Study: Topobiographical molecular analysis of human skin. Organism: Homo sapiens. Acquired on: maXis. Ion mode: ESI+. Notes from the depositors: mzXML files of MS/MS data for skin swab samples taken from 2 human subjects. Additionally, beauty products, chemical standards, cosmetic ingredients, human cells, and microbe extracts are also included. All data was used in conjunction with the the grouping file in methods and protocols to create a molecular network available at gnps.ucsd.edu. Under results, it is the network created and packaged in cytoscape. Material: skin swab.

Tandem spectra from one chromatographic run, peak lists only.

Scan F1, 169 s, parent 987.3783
519.133;4
516.136;4
507.139;8
506.133;32
505.133;100
504.997;4
502.184;6
502.127;6
501.177;5
489.137;4
488.116;4
436.180;4
365.094;4
352.157;4
350.100;4
349.081;4
344.106;10
343.097;9
339.044;4
301.090;4
232.971;4
183.053;4
182.999;4
182.053;8
181.048;10
147.116;4
131.079;4
127.037;3

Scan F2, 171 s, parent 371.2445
369.224;100
369.157;10
369.112;10
365.211;7
357.434;8
319.148;9
312.144;8
311.052;7
284.092;9
275.169;8
245.118;8
229.031;7
217.054;8
206.086;7
197.118;8
181.049;7
177.056;7
171.093;8
171.006;7
161.989;7
149.093;8
147.043;7
144.101;11
144.067;7
137.095;7
133.102;13
123.002;7
105.031;7

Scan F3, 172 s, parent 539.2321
507.500;7
480.468;6
376.147;7
375.145;6
343.102;41
340.134;8
339.120;6
338.106;12
337.104;47
325.091;15
307.104;8
297.170;6
293.129;7
279.131;7
267.155;6
225.109;6
219.024;6
199.061;11
197.079;13
182.050;12
181.049;100
166.981;6
153.055;10
151.038;8
140.050;7
137.062;8
134.048;6
110.032;6

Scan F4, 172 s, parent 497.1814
495.186;12
495.132;4
468.266;4
347.131;4
344.106;5
343.102;19
339.128;4
338.111;5
337.104;20
326.096;5
325.089;31
303.085;6
285.070;4
267.156;11
237.088;4
222.044;4
215.053;4
199.059;18
198.071;4
191.033;4
185.115;6
182.055;12
181.049;100
171.068;4
167.068;6
153.056;9
123.042;7
107.047;4

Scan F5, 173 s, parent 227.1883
225.116;10
210.159;16
209.152;86
191.143;40
173.133;31
169.122;30
167.141;34
152.116;22
151.111;100
149.132;15
147.113;12
139.111;10
137.094;21
135.082;15
133.099;19
127.112;39
127.075;33
125.096;20
123.113;19
123.080;48
116.062;10
110.105;16
109.101;83
109.064;13
107.083;11
99.043;16
97.062;12
95.084;10

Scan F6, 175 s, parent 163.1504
161.011;4
160.072;5
151.073;5
147.051;4
145.127;4
137.097;3
131.061;3
131.045;4
128.058;3
123.079;7
119.082;3
119.059;3
115.075;6
115.058;3
108.073;3
107.070;100
107.048;5
106.041;3
105.033;30
104.927;4
103.051;3
102.101;4
101.096;26
89.059;6

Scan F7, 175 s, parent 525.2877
509.221;9
444.227;7
387.667;9
366.139;10
365.135;100
345.173;10
343.114;11
335.142;8
327.157;51
327.085;7
295.134;19
267.159;34
206.060;7
189.090;11
185.116;10
183.069;7
182.050;7
181.049;10
179.001;7
163.133;7
163.075;11
138.064;17
137.058;30
131.048;14
129.064;7
123.043;7
119.085;7
105.041;8

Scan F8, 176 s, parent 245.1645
229.136;6
228.130;10
227.128;59
219.093;11
209.151;5
209.120;5
207.138;8
190.115;11
189.112;59
172.104;11
171.101;82
165.127;5
161.097;5
154.089;5
153.091;11
149.098;5
143.102;8
141.091;6
135.079;4
125.096;100
117.069;4
111.088;6
109.104;8
107.086;5
98.104;5
97.100;24
91.051;5
88.921;4

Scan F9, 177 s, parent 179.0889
177.165;4
177.085;4
169.064;4
164.135;4
163.132;32
163.040;10
162.063;12
161.060;57
155.065;4
151.075;8
148.047;17
147.044;100
146.038;5
145.017;6
136.051;5
135.045;8
133.065;10
120.065;4
119.049;25
118.040;20
115.055;5
108.051;6
107.070;22
107.048;11
105.070;6
101.095;12
91.056;9
89.062;4

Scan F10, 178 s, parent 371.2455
369.224;10
351.225;4
219.059;3
209.153;48
192.146;18
191.143;85
173.131;4
163.146;6
150.135;3
149.133;15
145.049;3
138.101;6
137.096;53
135.115;4
135.080;8
134.104;12
133.101;100
122.074;16
121.101;13
119.086;10
115.053;4
109.101;8
108.091;4
107.086;7
105.071;8
95.085;6
93.067;4
91.054;8

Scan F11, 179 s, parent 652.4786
636.394;10
635.397;19
570.189;8
507.796;9
489.057;11
487.193;8
461.284;9
353.208;9
351.183;13
341.190;8
338.104;49
337.105;100
320.136;10
311.147;8
307.144;11
300.081;9
279.074;10
266.057;9
245.050;8
213.042;12
192.145;8
181.979;8
181.052;10
178.071;11
136.073;8
133.061;8
117.071;8
107.092;8

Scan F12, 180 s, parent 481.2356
463.173;7
451.171;8
433.167;22
421.162;46
413.136;7
401.138;7
327.120;18
315.120;16
309.115;11
299.141;7
298.112;14
297.112;41
285.113;31
277.092;8
271.100;8
265.085;8
251.072;7
237.056;10
211.075;8
210.072;13
196.080;9
194.068;15
181.062;8
174.064;8
166.085;7
165.068;9
138.062;8
137.059;100

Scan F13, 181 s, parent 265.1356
249.148;7
247.095;3
235.097;13
223.096;5
219.101;3
217.087;39
209.116;10
206.090;24
205.086;100
203.070;17
192.068;4
191.066;3
190.063;44
175.073;3
175.040;3
174.062;11
173.060;90
156.059;7
155.061;4
147.043;8
145.064;14
131.048;5
130.040;3
128.062;8
117.070;5
116.060;5
115.054;30
102.047;6

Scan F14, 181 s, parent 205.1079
203.070;10
191.065;8
190.061;55
184.096;9
174.061;23
173.059;100
163.936;11
161.054;11
156.058;9
155.058;14
149.091;17
147.045;17
146.069;9
145.064;72
143.007;10
137.094;9
130.043;14
124.977;10
124.025;9
117.069;14
116.062;9
115.054;58
110.105;8
105.035;10
102.046;33
92.059;10
92.042;12
91.056;9

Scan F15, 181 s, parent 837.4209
420.175;6
402.164;21
401.160;40
383.150;13
371.149;7
370.142;9
369.131;7
331.115;12
330.107;26
316.090;6
315.083;16
266.112;11
265.106;100
247.100;7
235.096;23
223.096;7
221.113;6
219.101;7
217.086;24
206.090;7
205.086;40
203.074;10
191.066;9
190.062;18
187.076;8
173.059;12
167.070;32
145.066;11

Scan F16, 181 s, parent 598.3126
519.166;8
402.163;10
401.159;44
383.143;7
370.137;6
343.103;5
341.160;5
331.120;5
330.111;5
266.112;14
265.106;100
261.095;6
248.081;6
236.096;9
235.095;30
217.087;16
205.086;44
203.071;12
191.066;5
190.062;20
187.074;9
181.048;6
180.084;9
173.060;19
167.071;21
159.080;5
145.065;21
145.049;6

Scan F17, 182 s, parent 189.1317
187.114;3
175.036;3
172.106;7
171.102;54
153.091;7
143.106;5
143.086;3
141.088;3
135.079;10
129.043;3
126.098;19
125.096;100
117.070;5
107.084;27
107.051;3
105.068;7
101.091;5
98.105;3
97.101;20
91.057;5

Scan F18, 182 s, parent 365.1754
363.175;100
349.138;46
338.108;50
331.226;48
325.161;50
305.130;54
298.203;46
294.080;52
293.133;44
291.105;48
271.088;50
251.090;46
249.105;88
246.106;44
243.090;94
236.135;46
232.092;46
167.069;50
165.132;48
165.055;46
158.123;50
153.054;48
135.082;58
135.065;58
111.073;44
111.044;46
105.038;56
95.047;63

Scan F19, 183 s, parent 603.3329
459.164;3
433.166;10
417.157;6
416.168;7
415.163;100
365.134;4
337.103;4
307.156;6
264.078;3
263.077;20
246.069;4
245.069;22
228.060;4
227.057;27
209.076;4
209.049;15
207.065;7
189.043;4
155.060;5

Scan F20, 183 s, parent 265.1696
263.126;24
250.143;23
249.150;27
235.094;26
221.101;14
219.107;13
217.086;36
209.116;100
207.143;19
205.086;59
197.119;26
192.106;14
191.106;14
190.064;25
189.128;18
175.038;21
173.059;33
167.106;24
158.033;14
156.056;23
155.060;14
145.062;18
127.055;16
123.042;13
117.070;19
107.094;18
98.973;13
91.049;13

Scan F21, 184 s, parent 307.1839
305.134;100
303.188;29
297.688;32
291.188;33
291.152;33
287.109;38
285.142;35
285.061;31
265.176;31
251.093;38
251.024;32
247.136;29
247.088;33
236.129;29
229.070;29
202.078;32
193.125;35
192.142;36
163.028;29
158.994;43
153.025;29
145.050;28
129.021;29
128.061;28
127.039;31
111.125;36
105.073;33
100.048;31

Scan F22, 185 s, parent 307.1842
305.138;100
305.102;40
293.185;35
290.185;45
289.134;42
273.111;32
273.052;35
252.166;37
252.115;38
243.146;35
239.092;38
234.162;38
230.091;38
221.118;45
219.975;37
205.121;47
193.122;33
188.151;33
186.141;35
185.190;35
182.129;32
180.072;38
165.096;38
163.084;33
151.044;47
123.070;42
120.078;37

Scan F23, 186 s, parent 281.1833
279.159;37
279.120;26
268.094;54
261.125;27
261.067;21
260.095;23
260.060;25
245.153;29
209.071;26
202.059;22
197.096;34
195.084;21
187.115;69
173.083;21
165.092;22
161.096;45
159.117;32
147.080;57
134.065;20
133.066;70
131.086;23
125.057;23
123.079;21
121.065;40
110.074;22
107.050;100
98.973;20
95.053;23

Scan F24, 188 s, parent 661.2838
468.279;5
395.251;5
365.137;5
351.216;6
351.187;7
343.106;22
327.126;7
325.085;7
321.678;5
321.131;7
320.118;12
319.118;8
302.111;10
301.104;16
271.091;8
269.075;5
225.057;5
223.079;5
219.083;5
200.062;7
182.051;11
181.049;100
177.052;15
155.067;5
151.038;10
149.060;5
138.035;5
131.081;6

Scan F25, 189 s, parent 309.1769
307.151;39
293.139;3
292.135;20
291.133;100
253.117;5
224.120;3
193.157;4
135.079;5
121.039;3

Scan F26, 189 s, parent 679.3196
674.889;6
633.846;5
565.338;6
564.756;6
522.633;5
495.430;6
422.255;6
367.145;10
366.140;27
365.199;6
365.134;100
351.197;6
343.109;11
339.111;7
338.107;16
337.104;51
315.169;6
293.161;6
265.205;5
265.082;6
241.076;6
231.054;6
223.097;6
195.055;6
187.111;6
184.052;5
181.049;7
151.044;6

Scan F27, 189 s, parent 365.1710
363.181;100
363.138;70
335.236;51
331.188;92
329.167;57
328.226;51
314.110;49
309.163;87
301.135;51
265.153;62
258.095;49
248.141;72
243.095;87
221.127;55
220.031;49
187.042;47
181.050;70
175.109;51
163.074;51
159.079;53
158.063;49
150.105;53
149.095;49
149.057;51
147.111;53
127.077;62
125.075;49
124.049;51

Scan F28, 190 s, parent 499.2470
496.682;55
496.188;55
489.773;25
454.790;22
435.130;21
409.170;24
348.109;21
338.108;43
337.103;100
335.184;21
332.091;20
331.121;31
325.103;22
313.086;24
299.158;33
274.108;21
267.086;20
203.026;20
193.083;20
191.107;26
188.014;23
169.092;22
152.045;33
151.040;20
137.060;26
123.011;20
121.063;24
105.033;22

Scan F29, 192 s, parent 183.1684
181.133;4
181.086;7
181.049;100
171.063;6
165.058;5
159.064;5
157.142;7
156.137;70
154.063;4
153.054;38
145.102;4
145.019;4
142.044;5
139.111;4
138.032;8
137.058;5
127.039;4
125.062;5
125.021;4
123.007;7
120.019;3
110.033;7
108.019;4
97.969;4
97.066;4
96.016;4
95.049;7
95.011;4

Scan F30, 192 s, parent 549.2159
546.659;9
546.150;17
546.048;7
471.140;5
373.095;6
365.138;11
340.119;5
339.135;9
338.107;32
337.161;7
337.104;100
295.121;5
272.153;5
250.140;5
249.059;5
241.043;5
235.997;5
233.080;13
200.066;6
185.087;8
183.052;7
182.053;7
181.081;5
181.050;10
159.117;5
153.059;4
152.104;6
101.025;5

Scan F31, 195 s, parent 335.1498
333.175;26
333.143;14
320.111;27
301.170;16
295.049;19
256.819;18
253.098;15
230.070;100
215.020;16
211.053;21
207.055;16
203.066;14
197.135;16
197.015;14
194.060;14
186.836;14
182.008;18
178.997;20
163.112;16
151.044;16
150.061;48
149.060;24
127.115;14
126.093;16
123.046;15
105.032;32
104.908;15
99.080;14

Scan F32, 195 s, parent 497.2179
314.094;5
313.092;34
295.081;17
275.092;3
253.071;4
186.085;4
185.081;33
170.053;3
169.049;18
154.062;4
153.053;8
152.043;8
151.039;100
125.060;5

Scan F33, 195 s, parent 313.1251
311.181;7
295.083;8
282.069;7
279.190;11
279.135;13
236.098;8
233.147;7
233.120;8
220.084;7
211.074;7
207.100;7
202.107;7
199.021;7
197.085;7
195.141;8
183.107;9
171.102;7
164.048;7
163.119;7
152.045;7
151.088;7
151.039;28
149.060;100
139.074;8
137.062;8
131.089;7
107.045;8
105.032;47

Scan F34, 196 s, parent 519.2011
516.136;74
513.146;56
469.238;54
432.158;56
373.191;56
349.186;69
348.161;56
337.156;54
337.098;100
334.153;64
314.103;56
311.101;54
307.176;54
293.082;56
283.024;69
248.050;59
224.993;56
223.088;67
222.069;69
207.112;56
189.005;64
177.085;56
154.067;59
133.099;62
130.995;51
121.067;95
105.069;64
102.091;67

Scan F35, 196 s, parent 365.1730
363.180;100
357.137;23
349.164;24
326.223;26
297.044;30
291.152;31
283.208;26
267.157;22
261.138;22
245.139;23
245.028;24
241.113;26
235.085;33
234.080;29
221.156;23
221.125;30
209.094;23
205.088;24
195.096;62
195.066;27
193.130;22
167.072;45
160.087;23
151.066;27
126.826;23
125.061;23
105.031;22
101.059;22

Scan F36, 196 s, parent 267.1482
265.139;96
258.091;35
255.060;37
248.175;37
247.133;44
245.046;77
243.056;40
232.050;47
231.138;68
230.142;44
230.076;42
213.144;44
193.053;35
191.107;72
191.061;35
181.081;46
175.122;39
163.117;37
161.094;39
145.019;39
139.114;40
137.099;100
135.077;40
123.079;46
109.106;33
105.073;42
99.046;40
93.027;46

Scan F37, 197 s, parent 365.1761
363.223;97
363.180;78
314.160;65
314.068;70
309.166;100
291.196;76
271.130;62
270.130;62
267.076;59
252.131;68
251.097;65
243.099;78
233.087;59
229.065;65
215.017;68
209.117;76
205.117;68
202.135;81
198.046;68
195.100;68
191.067;65
166.076;59
155.993;62
150.102;62
149.072;70
147.073;81
134.060;65
107.053;59

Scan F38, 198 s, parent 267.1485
265.141;100
265.061;30
247.085;33
245.048;30
244.046;29
233.153;31
231.136;39
229.130;39
229.073;42
227.041;29
217.116;37
211.070;41
205.082;31
203.145;33
197.054;29
196.106;30
188.112;30
188.091;31
182.083;35
176.998;31
163.140;29
160.054;30
152.089;31
147.046;31
145.064;28
142.060;33
133.081;31
123.077;29

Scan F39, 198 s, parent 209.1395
207.098;7
194.107;7
191.105;27
189.093;6
177.109;5
175.140;9
173.132;6
173.095;8
163.112;19
151.151;5
149.129;5
149.060;100
145.099;22
141.126;7
135.116;14
134.104;11
131.083;5
119.052;5
109.100;5
109.066;13
107.083;9
106.036;9
105.068;9
105.033;25
99.044;6
95.086;5
95.047;7
95.016;5

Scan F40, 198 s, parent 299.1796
297.166;72
283.152;50
275.255;77
257.247;83
247.132;40
247.088;65
244.120;52
241.045;40
240.056;40
237.092;60
229.079;63
219.092;78
211.063;62
209.054;40
207.112;40
205.125;43
183.102;100
173.139;45
165.089;42
156.107;50
141.092;43
141.069;45
133.102;45
127.113;65
123.044;42
121.063;67
109.066;47
107.089;45

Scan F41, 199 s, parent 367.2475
365.194;12
365.136;100
349.197;3
332.168;4
331.188;6
309.171;14
293.141;4
275.076;3
267.157;8
258.104;4
257.093;4
251.127;11
249.110;4
231.115;4
224.102;4
212.135;3
209.112;4
209.071;4
208.115;5
207.089;4
205.137;4
201.040;3
195.096;8
181.076;4
152.072;4
116.060;3
109.068;4
105.071;3

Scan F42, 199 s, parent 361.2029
327.213;9
325.202;13
311.122;8
309.169;5
291.192;9
289.183;7
263.089;5
256.099;6
253.142;5
225.151;5
223.136;7
207.101;5
200.087;6
182.105;5
179.075;5
165.056;7
164.080;19
163.075;100
151.046;6
143.110;6
132.058;5
127.076;6
126.097;5
125.096;9
123.042;8
106.039;5
105.034;28
99.044;5

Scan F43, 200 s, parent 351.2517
349.198;100
349.165;64
334.201;47
333.204;86
316.196;30
295.186;30
291.126;35
283.037;31
271.147;31
248.116;42
247.086;30
247.058;29
242.118;34
235.126;31
235.096;83
217.051;35
213.112;35
210.121;32
206.086;29
193.020;32
186.057;40
185.113;29
181.119;31
167.075;31
151.072;30
143.088;39
135.116;29
131.059;30

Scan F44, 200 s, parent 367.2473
365.187;16
365.134;100
364.721;3
350.223;3
347.183;3
338.144;3
332.164;4
324.011;3
310.173;5
309.168;20
308.166;5
297.061;3
293.137;6
291.154;6
291.109;3
287.200;3
277.101;3
252.129;7
251.124;37
247.126;4
243.101;3
242.879;3
233.005;4
225.085;4
203.106;3
168.101;3
163.066;3
146.885;4

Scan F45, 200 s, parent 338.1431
336.182;100
335.171;24
332.168;26
321.154;26
319.166;24
311.132;63
296.061;24
274.062;30
261.103;24
251.128;29
248.135;33
244.089;27
242.102;34
221.174;29
221.077;26
215.111;27
199.069;24
193.069;24
190.133;24
189.128;24
184.136;24
183.099;24
178.065;26
157.087;28
137.055;42
127.077;30
126.019;29
115.056;23

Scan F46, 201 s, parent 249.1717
247.126;84
233.071;78
232.092;78
231.069;66
225.058;78
224.099;84
211.079;72
211.016;66
205.091;88
202.084;69
192.090;100
191.127;72
191.107;66
167.102;69
167.071;66
166.096;72
159.079;69
147.116;72
146.071;69
144.041;72
141.085;72
131.032;72
121.095;72
121.030;75
107.088;72
103.049;81
97.062;62
93.067;88

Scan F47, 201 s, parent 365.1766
363.214;32
349.188;36
345.183;49
309.204;28
309.168;45
277.177;33
275.198;26
267.067;27
252.090;26
251.125;100
251.087;31
249.037;28
243.097;64
237.113;26
233.096;28
224.087;41
223.171;27
213.062;29
211.096;26
207.945;28
207.098;27
183.095;31
168.113;26
133.102;26
123.040;39
119.052;33
117.067;27
107.045;28

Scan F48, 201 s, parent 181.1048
175.075;6
167.071;6
163.130;20
163.076;20
156.035;6
151.979;6
151.071;7
143.996;7
139.076;6
139.055;6
139.038;5
137.062;6
135.080;7
133.017;6
126.024;5
125.026;9
123.081;6
123.046;7
121.069;5
119.035;5
115.056;6
109.062;6
107.086;7
106.036;6
105.032;100
96.126;5
96.052;5
93.069;5

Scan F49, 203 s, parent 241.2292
239.124;76
237.098;28
226.145;28
225.149;41
225.076;32
223.132;48
223.097;28
220.093;46
212.103;34
207.141;30
205.119;29
204.121;39
203.068;27
200.084;33
183.128;27
181.078;32
163.961;28
163.075;100
144.062;33
143.083;30
131.082;28
123.117;50
123.079;29
121.100;28
110.974;28
105.031;51
102.093;29
101.059;30

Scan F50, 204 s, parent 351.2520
349.188;59
349.159;100
331.190;44
316.090;29
307.142;77
299.165;41
298.097;30
289.130;43
249.112;29
242.056;31
238.051;30
235.096;38
233.095;29
214.075;32
212.138;32
209.070;36
191.058;91
188.882;40
185.008;30
183.144;31
181.002;29
177.098;34
173.047;41
161.092;39
160.988;29
155.115;36
133.105;30
107.048;31

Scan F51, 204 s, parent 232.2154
230.046;11
216.072;23
215.073;69
212.033;13
209.068;20
197.012;11
195.086;15
192.087;11
179.005;13
178.068;17
175.072;12
174.069;18
173.144;11
172.139;18
171.995;12
171.138;100
171.070;11
170.037;12
161.097;10
154.072;16
145.047;11
139.106;10
128.063;11
119.087;12
117.090;13
115.054;27
114.043;10
106.084;15
